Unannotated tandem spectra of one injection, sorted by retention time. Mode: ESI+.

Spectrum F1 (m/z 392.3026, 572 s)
ion 136.0381: 100 | ion 108.0434: 18 | ion 374.2651: 17 | ion 154.0494: 10 | ion 110.0587: 8 | ion 137.0409: 6 | ion 348.2859: 5

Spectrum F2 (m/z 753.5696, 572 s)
ion 377.2645: 100 | ion 399.2491: 59 | ion 378.2677: 23 | ion 400.2528: 16

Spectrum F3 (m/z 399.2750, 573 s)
ion 115.9645: 100 | ion 139.1078: 37 | ion 189.0032: 36 | ion 311.2987: 31 | ion 135.9732: 31 | ion 299.9767: 28 | ion 175.0072: 28 | ion 278.9684: 26 | ion 117.0575: 25 | ion 105.0682: 24 | ion 185.0420: 24 | ion 212.9809: 24

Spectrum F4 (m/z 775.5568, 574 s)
ion 399.2485: 100 | ion 403.2794: 29 | ion 400.2522: 25 | ion 395.2789: 10 | ion 392.2775: 8 | ion 377.2644: 6 | ion 401.2558: 5

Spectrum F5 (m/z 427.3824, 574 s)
ion 201.1645: 100 | ion 215.1770: 75 | ion 189.1627: 71 | ion 175.1474: 65 | ion 187.1461: 59 | ion 409.3446: 43 | ion 163.1472: 41 | ion 159.1148: 38 | ion 203.1771: 31 | ion 119.0840: 30 | ion 135.1157: 30 | ion 145.1004: 30 | ion 147.1169: 30 | ion 173.1295: 30 | ion 133.1005: 28 | ion 161.1307: 28 | ion 121.0996: 28 | ion 193.1569: 22 | ion 229.1955: 22 | ion 109.1006: 22 | ion 107.0829: 21 | ion 105.0684: 21

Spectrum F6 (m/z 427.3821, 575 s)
ion 201.1629: 100 | ion 175.1471: 66 | ion 189.1633: 66 | ion 215.1790: 62 | ion 147.1157: 50 | ion 133.1016: 43 | ion 187.1476: 42 | ion 159.1148: 40 | ion 161.1310: 39 | ion 177.1623: 39 | ion 409.3487: 37 | ion 121.1000: 35 | ion 203.1787: 29 | ion 145.1010: 28 | ion 105.0704: 28 | ion 173.1318: 27 | ion 119.0849: 27 | ion 135.1157: 26 | ion 229.1959: 23 | ion 109.1012: 22 | ion 202.1681: 21 | ion 149.1320: 21

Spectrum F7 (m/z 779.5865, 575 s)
ion 403.2795: 100 | ion 399.2477: 53 | ion 404.2834: 18 | ion 400.2530: 12 | ion 405.2924: 10 | ion 401.2538: 4

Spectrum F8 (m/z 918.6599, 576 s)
ion 490.2928: 100 | ion 491.2959: 36 | ion 337.2505: 25 | ion 508.3035: 11 | ion 319.2407: 8 | ion 492.2993: 8 | ion 526.3126: 6 | ion 236.0931: 6 | ion 357.2784: 5 | ion 338.2559: 5 | ion 509.3052: 5

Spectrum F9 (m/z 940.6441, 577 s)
ion 485.3493: 100 | ion 548.2945: 52 | ion 177.0530: 46 | ion 508.3211: 35 | ion 617.8192: 28 | ion 261.1875: 27 | ion 399.1998: 27 | ion 320.1862: 27

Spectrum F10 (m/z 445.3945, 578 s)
ion 165.0908: 100 | ion 149.0952: 42 | ion 191.1069: 25 | ion 205.1224: 25 | ion 177.0903: 16 | ion 203.1057: 15 | ion 219.1386: 10 | ion 175.1109: 9 | ion 177.1279: 8 | ion 217.1215: 8 | ion 150.0987: 8 | ion 166.0951: 8 | ion 231.1378: 7 | ion 151.0743: 7 | ion 137.0939: 6 | ion 189.0914: 6 | ion 427.3505: 6 | ion 187.1088: 5 | ion 163.1136: 5 | ion 201.1271: 4

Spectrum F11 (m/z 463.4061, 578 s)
ion 165.0903: 100 | ion 205.1218: 27 | ion 191.1073: 17 | ion 177.0903: 17 | ion 149.0951: 14 | ion 203.1065: 14 | ion 427.3557: 13 | ion 166.0932: 11 | ion 163.1111: 9 | ion 219.1384: 9 | ion 231.1381: 9 | ion 189.1267: 6 | ion 175.1096: 6 | ion 217.1216: 5 | ion 189.0897: 5 | ion 428.3625: 5 | ion 203.1411: 4 | ion 201.1277: 4

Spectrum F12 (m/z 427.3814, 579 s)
ion 165.0903: 100 | ion 205.1219: 20 | ion 191.1060: 17 | ion 177.0901: 16 | ion 149.0955: 12 | ion 166.0940: 11 | ion 203.1048: 10 | ion 163.1109: 9 | ion 219.1385: 6 | ion 175.1107: 6 | ion 137.0950: 5 | ion 189.0897: 5 | ion 231.1372: 4

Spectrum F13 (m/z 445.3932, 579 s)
ion 165.0905: 100 | ion 205.1224: 34 | ion 191.1052: 19 | ion 177.0919: 17 | ion 149.0947: 16 | ion 203.1064: 13 | ion 166.0949: 10 | ion 219.1368: 9 | ion 189.0909: 9 | ion 175.1114: 9 | ion 163.1105: 9 | ion 137.0942: 8 | ion 231.1374: 7 | ion 139.0755: 6 | ion 206.1259: 5 | ion 189.1273: 5 | ion 217.1232: 5 | ion 427.3531: 5 | ion 203.1434: 5 | ion 135.0806: 4 | ion 187.1131: 4

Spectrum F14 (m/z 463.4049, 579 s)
ion 165.0905: 100 | ion 205.1220: 24 | ion 191.1058: 16 | ion 177.0909: 14 | ion 203.1060: 13 | ion 166.0948: 12 | ion 427.3554: 11 | ion 149.0957: 11 | ion 163.1119: 8 | ion 231.1371: 8 | ion 219.1385: 7 | ion 175.1106: 6 | ion 203.1427: 5 | ion 217.1219: 5 | ion 189.0918: 5 | ion 233.1542: 4

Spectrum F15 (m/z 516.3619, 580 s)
ion 178.0498: 100 | ion 238.0707: 49 | ion 160.0383: 48 | ion 134.0586: 29 | ion 196.0596: 15 | ion 179.0524: 10 | ion 132.0435: 10 | ion 161.0419: 7 | ion 239.0741: 6

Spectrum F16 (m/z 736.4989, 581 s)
ion 308.0898: 100 | ion 179.0481: 79 | ion 165.0900: 68 | ion 162.0212: 31 | ion 233.0582: 29 | ion 309.0927: 17 | ion 245.0581: 6 | ion 381.2967: 6 | ion 291.0654: 6 | ion 130.0466: 6 | ion 166.0942: 6 | ion 310.0908: 5 | ion 180.0511: 5 | ion 205.1205: 4 | ion 181.0440: 4

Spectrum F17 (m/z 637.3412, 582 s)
ion 581.2386: 100 | ion 337.0216: 57 | ion 393.0832: 54 | ion 525.1785: 52 | ion 582.2448: 35 | ion 526.1836: 16 | ion 469.1187: 13 | ion 147.1174: 9 | ion 239.0471: 8 | ion 177.0500: 8 | ion 394.0910: 8 | ion 583.2523: 6 | ion 338.0246: 5 | ion 145.0282: 4 | ion 295.1091: 4

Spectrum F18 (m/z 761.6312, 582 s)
ion 403.2805: 100 | ion 381.2961: 46 | ion 404.2836: 25 | ion 382.3007: 8

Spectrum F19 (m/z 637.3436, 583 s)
ion 581.2404: 100 | ion 337.0228: 48 | ion 393.0846: 44 | ion 525.1789: 41 | ion 582.2426: 34 | ion 469.1138: 13 | ion 526.1826: 12 | ion 147.1155: 11 | ion 394.0852: 9 | ion 239.0452: 8 | ion 583.2505: 6 | ion 338.0233: 5

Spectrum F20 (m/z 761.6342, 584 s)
ion 403.2809: 100 | ion 381.2962: 53 | ion 404.2853: 25 | ion 382.2992: 12 | ion 405.2862: 4

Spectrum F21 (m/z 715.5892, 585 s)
ion 335.2542: 100 | ion 403.2806: 32 | ion 336.2598: 19 | ion 404.2850: 5

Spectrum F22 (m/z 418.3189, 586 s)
ion 136.0375: 100 | ion 152.0326: 29 | ion 154.0492: 24 | ion 180.0262: 19 | ion 218.0806: 15 | ion 236.0886: 15 | ion 204.0659: 14 | ion 232.0978: 14 | ion 108.0433: 14 | ion 400.2873: 14 | ion 246.1110: 13 | ion 250.1104: 13 | ion 264.1232: 11 | ion 110.0584: 10 | ion 320.1882: 8 | ion 121.1008: 8 | ion 177.1621: 7 | ion 248.1246: 7 | ion 109.0994: 7 | ion 362.2284: 7 | ion 137.0414: 6 | ion 274.1468: 6

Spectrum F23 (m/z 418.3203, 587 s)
ion 136.0384: 100 | ion 152.0339: 38 | ion 154.0499: 24 | ion 108.0434: 16 | ion 218.0796: 14 | ion 232.0975: 13 | ion 236.0915: 12 | ion 204.0649: 12 | ion 180.0285: 11 | ion 400.2810: 11 | ion 250.1057: 9 | ion 110.0594: 9 | ion 264.1225: 8 | ion 246.1138: 8 | ion 137.0439: 8 | ion 135.1160: 6 | ion 97.1008: 6 | ion 222.0766: 6 | ion 260.1298: 5 | ion 274.1421: 5 | ion 278.1360: 5 | ion 164.0360: 5

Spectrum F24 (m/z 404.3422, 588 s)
ion 120.0808: 100 | ion 166.0830: 29 | ion 321.2816: 16 | ion 125.0199: 13 | ion 113.0599: 13 | ion 121.0798: 9 | ion 322.2739: 6 | ion 103.0527: 6 | ion 120.0551: 6 | ion 315.2159: 5 | ion 139.1092: 5 | ion 167.0874: 5 | ion 402.3322: 5 | ion 107.0492: 4 | ion 157.0120: 4

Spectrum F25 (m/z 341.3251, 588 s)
ion 95.0848: 100 | ion 109.1008: 72 | ion 96.0877: 20 | ion 281.2842: 13 | ion 81.0688: 10 | ion 123.1167: 8 | ion 97.1029: 8 | ion 110.0985: 7 | ion 133.1006: 7 | ion 323.1175: 6 | ion 112.1212: 6 | ion 160.9913: 6 | ion 195.0707: 5 | ion 151.1520: 5

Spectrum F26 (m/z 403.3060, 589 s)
ion 113.0587: 100 | ion 120.0800: 48 | ion 321.2785: 32 | ion 322.2827: 25 | ion 95.0480: 20 | ion 148.9595: 19 | ion 166.0873: 17 | ion 125.0221: 16 | ion 353.9635: 14 | ion 160.9761: 13 | ion 246.9218: 13 | ion 343.2634: 12 | ion 114.0640: 11 | ion 171.0340: 11 | ion 115.9611: 10 | ion 126.0876: 10 | ion 97.0534: 10 | ion 117.9643: 10 | ion 118.9684: 10 | ion 123.0818: 10 | ion 264.1278: 10 | ion 331.9626: 10

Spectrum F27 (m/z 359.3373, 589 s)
ion 95.0840: 100 | ion 109.1006: 86 | ion 81.0693: 27 | ion 123.1156: 20 | ion 96.0875: 13 | ion 97.0987: 12 | ion 281.2815: 11 | ion 137.1315: 10 | ion 93.0709: 9 | ion 110.1048: 6 | ion 179.1787: 6 | ion 111.1165: 6 | ion 83.0844: 5

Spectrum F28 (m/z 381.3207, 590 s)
ion 113.0592: 100 | ion 95.0476: 42 | ion 303.2668: 11 | ion 221.1858: 8 | ion 107.0847: 7 | ion 109.0994: 6 | ion 121.1003: 6 | ion 103.0396: 6 | ion 135.1154: 6 | ion 95.0833: 6 | ion 131.0838: 6 | ion 239.2004: 6 | ion 181.1233: 5 | ion 225.1815: 5 | ion 96.0519: 5 | ion 91.0533: 5 | ion 105.0674: 5 | ion 321.2709: 5 | ion 145.1007: 5 | ion 304.2689: 5 | ion 123.1145: 4 | ion 247.2406: 4

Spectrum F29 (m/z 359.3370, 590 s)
ion 95.0844: 100 | ion 109.1005: 84 | ion 123.1161: 20 | ion 81.0696: 18 | ion 97.1002: 15 | ion 137.1298: 9 | ion 281.2815: 6 | ion 96.0875: 6 | ion 111.1135: 6 | ion 263.2707: 5 | ion 93.0659: 5 | ion 110.1039: 5 | ion 83.0853: 5 | ion 124.1206: 4

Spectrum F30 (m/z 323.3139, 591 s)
ion 113.0588: 100 | ion 109.0998: 36 | ion 95.0824: 36 | ion 95.0480: 22 | ion 147.1199: 8 | ion 96.0423: 7 | ion 81.0731: 7 | ion 110.1011: 7 | ion 236.8738: 6 | ion 114.0612: 6 | ion 131.0892: 5 | ion 248.0708: 5 | ion 119.0800: 5 | ion 171.1247: 5 | ion 127.0810: 5 | ion 133.0994: 5

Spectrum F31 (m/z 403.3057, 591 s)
ion 113.0592: 100 | ion 125.0204: 62 | ion 137.0572: 57 | ion 177.0909: 32 | ion 239.1985: 19 | ion 133.1017: 15 | ion 173.1321: 14 | ion 114.0598: 11 | ion 191.0702: 9 | ion 225.1856: 9 | ion 321.2762: 9 | ion 163.0786: 8 | ion 91.0540: 8 | ion 139.0760: 8 | ion 127.0720: 7 | ion 191.1082: 7 | ion 126.0219: 7 | ion 182.1236: 7 | ion 197.0484: 7 | ion 137.0352: 7 | ion 97.0984: 7 | ion 95.0459: 7

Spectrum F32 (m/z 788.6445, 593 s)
ion 403.2807: 100 | ion 404.2823: 90 | ion 250.1779: 58 | ion 405.2869: 48 | ion 184.0749: 18 | ion 266.1736: 17 | ion 236.1613: 16 | ion 406.2888: 11 | ion 206.1519: 6 | ion 221.1767: 6 | ion 251.1850: 6 | ion 192.1335: 5 | ion 178.1182: 5 | ion 164.1043: 5 | ion 248.1648: 5

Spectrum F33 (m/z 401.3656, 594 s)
ion 137.0590: 100 | ion 177.0902: 33 | ion 191.1066: 13 | ion 163.0747: 10 | ion 138.0623: 8 | ion 109.0641: 5

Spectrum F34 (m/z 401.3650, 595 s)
ion 137.0589: 100 | ion 177.0910: 32 | ion 163.0754: 12 | ion 191.1066: 11 | ion 138.0629: 10 | ion 109.0637: 5 | ion 151.0751: 4

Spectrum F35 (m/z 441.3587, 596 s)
ion 158.0340: 100 | ion 305.2809: 55 | ion 160.0490: 14 | ion 159.0384: 13 | ion 199.0714: 12 | ion 306.2853: 8 | ion 176.0449: 7 | ion 165.0932: 7 | ion 123.1146: 5 | ion 422.3181: 5 | ion 203.1834: 5 | ion 177.0912: 4 | ion 149.0938: 4

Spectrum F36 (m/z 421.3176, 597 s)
ion 177.0903: 100 | ion 137.0586: 92 | ion 136.0410: 55 | ion 138.0647: 53 | ion 401.3319: 35 | ion 331.2149: 30 | ion 178.0939: 27 | ion 400.3323: 23 | ion 313.2022: 22 | ion 150.0682: 13 | ion 375.1777: 12 | ion 419.3045: 12 | ion 139.0704: 12 | ion 163.0735: 11 | ion 109.1009: 10 | ion 418.2941: 10 | ion 152.0343: 8 | ion 161.0636: 8 | ion 107.0838: 8 | ion 191.1069: 8 | ion 95.0841: 7 | ion 222.0736: 7

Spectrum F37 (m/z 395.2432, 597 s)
ion 174.9903: 100 | ion 189.0065: 59 | ion 173.0112: 33 | ion 177.0024: 33 | ion 116.9722: 26 | ion 203.0218: 25 | ion 148.9586: 25 | ion 116.9833: 23 | ion 130.9998: 23 | ion 157.0139: 19 | ion 190.9973: 19 | ion 181.0509: 17 | ion 185.0112: 17 | ion 145.0165: 16 | ion 191.0162: 16 | ion 199.0257: 16 | ion 179.0011: 13 | ion 118.9662: 13 | ion 167.0369: 13 | ion 170.9953: 13 | ion 142.9990: 13 | ion 217.0385: 13

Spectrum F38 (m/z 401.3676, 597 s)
ion 137.0588: 100 | ion 177.0903: 33 | ion 191.1057: 10 | ion 163.0759: 9 | ion 151.0754: 7 | ion 138.0612: 6 | ion 109.0630: 5

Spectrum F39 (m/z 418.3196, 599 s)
ion 136.0387: 100 | ion 152.0338: 35 | ion 154.0485: 21 | ion 108.0434: 15 | ion 218.0805: 15 | ion 400.2837: 13 | ion 232.0965: 13 | ion 180.0284: 10 | ion 246.1127: 10 | ion 236.0914: 10 | ion 137.0423: 9 | ion 204.0646: 9 | ion 250.1066: 9 | ion 264.1228: 8 | ion 260.1271: 8 | ion 135.1161: 7 | ion 110.0593: 7 | ion 222.0745: 7 | ion 292.1538: 5 | ion 274.1431: 5 | ion 306.1695: 5 | ion 121.1006: 5

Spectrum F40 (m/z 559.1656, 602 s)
ion 357.0672: 100 | ion 225.0503: 99 | ion 223.0641: 91 | ion 227.0392: 72 | ion 301.0554: 60 | ion 299.0609: 53 | ion 288.0092: 47 | ion 286.0076: 44 | ion 302.0641: 37 | ion 300.0591: 37 | ion 226.0464: 36 | ion 287.0107: 36 | ion 356.0702: 35 | ion 224.0607: 31 | ion 358.0718: 28 | ion 283.0403: 27 | ion 557.3765: 27 | ion 285.0130: 24 | ion 284.0416: 24 | ion 270.9789: 19 | ion 355.0741: 19 | ion 418.0227: 19

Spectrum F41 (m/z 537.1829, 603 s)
ion 285.0094: 100 | ion 355.0684: 90 | ion 299.0600: 82 | ion 225.0422: 78 | ion 223.0627: 67 | ion 356.0688: 30 | ion 266.9977: 24 | ion 300.0626: 22 | ion 303.0187: 21 | ion 226.0436: 20 | ion 286.0099: 17 | ion 357.0632: 17 | ion 224.0621: 16 | ion 167.0555: 15 | ion 301.0603: 14 | ion 287.0056: 12 | ion 281.0495: 12 | ion 373.0811: 11 | ion 227.0309: 10 | ion 371.0951: 9 | ion 268.9799: 9 | ion 359.0310: 8

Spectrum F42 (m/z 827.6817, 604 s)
ion 381.3154: 100 | ion 399.3233: 49 | ion 382.3152: 26 | ion 357.2762: 25 | ion 400.3255: 10 | ion 253.1974: 8 | ion 358.2842: 8 | ion 429.3049: 7 | ion 363.2936: 7 | ion 421.2852: 7 | ion 271.2041: 6 | ion 135.1177: 6 | ion 188.1474: 6 | ion 255.2131: 5 | ion 215.1778: 5 | ion 422.2875: 5 | ion 199.1435: 4 | ion 443.2831: 4 | ion 161.1326: 4

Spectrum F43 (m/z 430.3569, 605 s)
ion 120.0801: 100 | ion 166.0861: 27 | ion 121.0836: 12 | ion 149.0609: 8 | ion 167.0898: 5

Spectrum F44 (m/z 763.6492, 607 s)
ion 379.2807: 100 | ion 407.3123: 49 | ion 380.2846: 25 | ion 408.3156: 11 | ion 250.1769: 6 | ion 381.2868: 4

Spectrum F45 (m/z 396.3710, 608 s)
ion 132.1018: 100 | ion 86.0953: 68 | ion 279.2713: 11 | ion 247.2392: 11 | ion 111.0797: 10 | ion 135.1174: 10 | ion 121.0967: 8 | ion 171.0294: 8 | ion 199.0045: 8 | ion 157.0168: 8 | ion 97.0991: 7 | ion 109.0947: 7 | ion 107.0853: 6 | ion 211.0386: 6 | ion 173.0915: 6 | ion 163.1470: 6 | ion 183.0260: 6 | ion 169.0285: 5

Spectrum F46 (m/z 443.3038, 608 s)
ion 383.2533: 100 | ion 165.0885: 65 | ion 136.0356: 45 | ion 123.1189: 44 | ion 95.0818: 41 | ion 353.2365: 37 | ion 301.2516: 34 | ion 137.0932: 28 | ion 151.0797: 28 | ion 205.1268: 27 | ion 107.0489: 26 | ion 180.0312: 26 | ion 204.0642: 25 | ion 157.0116: 24 | ion 250.1047: 24 | ion 274.1405: 24 | ion 354.2476: 24 | ion 218.0861: 23 | ion 335.2296: 23 | ion 441.3853: 22 | ion 110.0595: 21 | ion 246.1090: 21

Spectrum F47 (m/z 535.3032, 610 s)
ion 507.2693: 100 | ion 506.2419: 53 | ion 447.2095: 47 | ion 435.2517: 45 | ion 463.2785: 41 | ion 433.2036: 29 | ion 435.2099: 29 | ion 509.2868: 27 | ion 355.0730: 26 | ion 434.2608: 25 | ion 448.2000: 25 | ion 282.2822: 23 | ion 533.4139: 22 | ion 508.2568: 21 | ion 283.1876: 20 | ion 407.3018: 20 | ion 462.2347: 19 | ion 437.2756: 19 | ion 436.2664: 18 | ion 449.2295: 18 | ion 520.2421: 17 | ion 165.0917: 16

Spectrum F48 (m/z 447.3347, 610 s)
ion 149.0957: 100 | ion 387.2859: 42 | ion 388.2941: 14 | ion 107.0858: 14 | ion 444.2840: 14 | ion 165.0939: 12 | ion 121.1006: 11 | ion 136.0395: 11 | ion 147.1150: 10 | ion 189.1624: 9 | ion 150.0983: 9 | ion 95.0827: 8 | ion 134.0236: 8 | ion 152.0332: 8 | ion 135.1203: 7 | ion 149.1258: 6 | ion 165.0500: 6 | ion 175.1472: 6 | ion 109.0963: 6 | ion 122.1022: 6 | ion 148.0764: 6 | ion 93.0693: 6

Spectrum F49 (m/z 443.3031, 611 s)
ion 383.2515: 100 | ion 136.0397: 67 | ion 165.0919: 53 | ion 440.3211: 33 | ion 441.3290: 31 | ion 107.0851: 31 | ion 121.1018: 30 | ion 109.0986: 28 | ion 95.0838: 23 | ion 149.1317: 22 | ion 152.0347: 21 | ion 135.1153: 21 | ion 93.0684: 20 | ion 175.1505: 19 | ion 384.2640: 18 | ion 191.1779: 17 | ion 191.1073: 16 | ion 180.0253: 16 | ion 97.0621: 15 | ion 123.1166: 15 | ion 218.0784: 14 | ion 158.0331: 13

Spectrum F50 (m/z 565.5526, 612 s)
ion 265.2522: 100 | ion 247.2415: 57 | ion 135.1157: 31 | ion 149.1329: 28 | ion 121.1005: 20 | ion 163.1478: 20 | ion 266.2555: 19 | ion 177.1627: 16 | ion 95.0842: 14 | ion 109.1003: 13 | ion 139.1103: 13 | ion 191.1794: 13 | ion 181.1582: 12 | ion 248.2438: 11 | ion 107.0840: 11 | ion 195.1739: 10 | ion 529.4960: 10 | ion 167.1441: 10 | ion 125.0953: 9 | ion 153.1275: 9 | ion 97.0998: 9 | ion 151.1485: 9

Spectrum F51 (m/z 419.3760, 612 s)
ion 137.0588: 100 | ion 177.0903: 91 | ion 191.1066: 23 | ion 138.0643: 20 | ion 136.0478: 18 | ion 163.0746: 16 | ion 400.3340: 13 | ion 178.0952: 8 | ion 150.0675: 8 | ion 152.0347: 7 | ion 175.0738: 6 | ion 401.3355: 5 | ion 273.2212: 5 | ion 149.0955: 4 | ion 192.1119: 4

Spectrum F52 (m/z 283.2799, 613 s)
ion 107.0846: 100 | ion 121.1007: 65 | ion 135.1165: 59 | ion 95.0851: 57 | ion 93.0700: 54 | ion 109.0999: 45 | ion 149.1335: 44 | ion 97.0632: 31 | ion 111.0803: 29 | ion 97.0993: 19 | ion 191.1822: 18 | ion 153.1278: 17 | ion 105.0716: 16 | ion 91.0533: 14 | ion 108.0902: 14 | ion 177.1611: 14 | ion 139.1096: 14 | ion 111.1176: 12 | ion 163.1479: 11 | ion 247.2403: 11 | ion 123.1173: 11 | ion 81.0695: 10

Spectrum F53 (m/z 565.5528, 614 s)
ion 265.2522: 100 | ion 247.2418: 61 | ion 135.1162: 38 | ion 149.1321: 35 | ion 121.1003: 28 | ion 163.1481: 24 | ion 95.0847: 18 | ion 139.1110: 18 | ion 266.2556: 18 | ion 109.1003: 17 | ion 177.1635: 17 | ion 97.1005: 16 | ion 191.1790: 15 | ion 153.1272: 15 | ion 248.2453: 13 | ion 111.1160: 13 | ion 167.1424: 12 | ion 107.0842: 11 | ion 125.0960: 10 | ion 529.4966: 10 | ion 181.1585: 10 | ion 151.1479: 9

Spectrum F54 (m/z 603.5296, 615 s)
ion 339.2200: 100 | ion 357.2328: 27 | ion 321.2410: 25 | ion 340.2246: 19 | ion 321.2179: 18 | ion 184.0734: 12 | ion 358.2357: 11 | ion 322.2151: 6 | ion 287.2052: 5 | ion 107.0856: 5 | ion 341.2129: 4 | ion 161.1292: 4

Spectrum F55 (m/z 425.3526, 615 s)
ion 121.0996: 100 | ion 95.0845: 92 | ion 107.0856: 91 | ion 135.1163: 90 | ion 147.1161: 88 | ion 133.0998: 66 | ion 175.1472: 61 | ion 109.0993: 54 | ion 93.0699: 52 | ion 189.1633: 51 | ion 105.0691: 49 | ion 161.1336: 46 | ion 119.0838: 41 | ion 91.0535: 40 | ion 149.1335: 40 | ion 287.2737: 36 | ion 163.1471: 31 | ion 81.0701: 27 | ion 177.1624: 27 | ion 123.1161: 27 | ion 201.1643: 26 | ion 205.1959: 24

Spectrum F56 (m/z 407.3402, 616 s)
ion 136.0392: 100 | ion 405.2984: 41 | ion 109.1012: 24 | ion 108.0453: 24 | ion 339.2194: 23 | ion 121.1003: 22 | ion 154.0475: 20 | ion 95.0846: 20 | ion 107.0841: 20 | ion 93.0693: 19 | ion 135.1153: 16 | ion 357.2369: 14 | ion 91.0541: 14 | ion 110.0592: 11 | ion 133.0981: 11 | ion 137.0440: 11 | ion 321.2036: 10 | ion 123.1137: 10 | ion 105.0691: 10 | ion 189.1638: 10 | ion 201.1593: 9 | ion 220.1028: 8

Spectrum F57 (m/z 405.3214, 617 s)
ion 136.0406: 100 | ion 339.2255: 96 | ion 340.2235: 45 | ion 91.0529: 44 | ion 159.1152: 39 | ion 108.0446: 37 | ion 321.2108: 37 | ion 105.0728: 31 | ion 403.2896: 29 | ion 187.1450: 27 | ion 360.3282: 26 | ion 161.1275: 23 | ion 154.0451: 23 | ion 98.9834: 23

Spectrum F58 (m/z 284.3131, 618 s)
ion 107.0854: 100 | ion 95.0848: 83 | ion 121.1010: 71 | ion 135.1130: 57 | ion 228.8957: 43 | ion 177.1601: 39 | ion 97.1015: 36 | ion 109.1017: 36 | ion 139.1143: 35 | ion 149.1268: 35 | ion 97.0598: 33 | ion 141.1318: 30 | ion 230.8660: 30 | ion 229.8914: 29 | ion 102.0898: 28 | ion 205.1981: 28 | ion 93.0697: 27 | ion 130.1228: 27 | ion 125.0897: 26 | ion 116.1057: 26 | ion 77.0386: 25 | ion 163.1464: 25

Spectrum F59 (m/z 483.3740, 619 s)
ion 481.3633: 100 | ion 339.2222: 23 | ion 203.0618: 17 | ion 166.0060: 16 | ion 481.2828: 16 | ion 155.9903: 15 | ion 162.9675: 13 | ion 376.9975: 13 | ion 109.1022: 12 | ion 283.2683: 12

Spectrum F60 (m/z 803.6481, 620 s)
ion 405.2968: 100 | ion 421.2939: 84 | ion 406.3037: 21 | ion 422.2959: 17 | ion 285.2433: 13 | ion 419.2802: 10 | ion 278.2471: 9 | ion 403.2875: 8 | ion 423.2982: 7 | ion 361.2729: 6 | ion 184.0732: 5 | ion 313.2740: 5

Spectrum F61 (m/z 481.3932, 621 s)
ion 283.2676: 100 | ion 135.1152: 98 | ion 227.0434: 95 | ion 228.8883: 89 | ion 85.0247: 88 | ion 185.0346: 84 | ion 172.0114: 82 | ion 227.1052: 78 | ion 299.1020: 74 | ion 393.2480: 74 | ion 162.1064: 73 | ion 187.0429: 73 | ion 167.0301: 71 | ion 147.1165: 69

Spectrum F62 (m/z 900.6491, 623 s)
ion 508.3036: 100 | ion 355.2629: 92 | ion 864.5748: 60 | ion 309.2573: 59 | ion 865.5745: 41 | ion 509.3091: 40 | ion 357.2764: 36 | ion 337.2522: 31 | ion 356.2656: 25 | ion 711.5298: 18 | ion 866.5892: 17 | ion 339.2667: 16 | ion 492.3117: 14 | ion 310.2639: 12 | ion 338.2612: 11 | ion 321.2541: 11 | ion 510.3146: 10 | ion 340.2680: 9 | ion 215.1843: 9 | ion 245.1491: 8 | ion 136.0378: 8 | ion 712.5374: 8

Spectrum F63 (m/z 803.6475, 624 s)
ion 405.2974: 100 | ion 421.2917: 85 | ion 406.3004: 28 | ion 422.2958: 25 | ion 361.2726: 4

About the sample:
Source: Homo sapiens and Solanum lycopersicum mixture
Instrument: maXis
Preparation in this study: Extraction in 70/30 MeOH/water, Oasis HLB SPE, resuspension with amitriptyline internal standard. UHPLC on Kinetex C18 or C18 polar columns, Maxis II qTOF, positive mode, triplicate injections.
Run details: extract: 70/30 methanol/water, SPE Oasis HLB; material: mixture of human serum (NIST SRM 1950), human fecal extracts and tomato seedling extract; serum percent: 25
Title: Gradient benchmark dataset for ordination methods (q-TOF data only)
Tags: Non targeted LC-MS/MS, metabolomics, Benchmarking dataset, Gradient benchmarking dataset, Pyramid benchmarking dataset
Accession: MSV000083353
